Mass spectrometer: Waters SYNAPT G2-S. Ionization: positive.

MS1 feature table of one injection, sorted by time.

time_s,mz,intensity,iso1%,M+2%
377,114.948,1.5e2,-,-
378,154.978,1.7e2,-,-
378,513.307,1.3e2,-,-
379,325.212,2.3e2,-,-
379,331.216,1.7e2,-,-
379,256.965,1.5e2,-,-
379,149.024,1.4e2,-,-
379,170.128,2.4e2,-,-
380,129.103,2.1e2,-,-
380,171.113,1.5e2,-,-
380,104.992,1.3e2,-,-
381,139.123,2.7e2,-,-
381,194.118,1.7e2,-,-
381,150.112,1.5e2,-,-
381,448.247,1.4e2,-,-
381,159.970,2.2e2,-,-
382,240.231,2.3e2,-,-
382,294.251,2.1e2,-,-
382,111.985,1.6e2,-,-
382,149.023,1.7e2,-,-
382,139.123,2.7e2,-,-
382,301.286,1.3e2,-,-
383,157.974,2.6e2,-,-
383,448.255,2.3e2,-,-
383,125.107,1.6e2,-,-
384,230.247,1.4e2,-,-
384,175.625,1.4e2,-,-
384,558.319,1.3e2,-,-
385,447.269,1.6e2,-,-
385,331.213,3.0e2,-,-
385,514.293,1.5e2,-,-
385,477.264,1.5e2,-,-
385,205.163,1.6e2,-,-
386,492.278,2.5e2,-,-
386,301.284,2.0e2,-,-
387,173.983,1.5e2,-,-
387,114.947,1.8e2,-,-
387,159.970,1.4e2,-,-
387,256.964,1.9e2,-,-
387,463.244,1.3e2,-,-
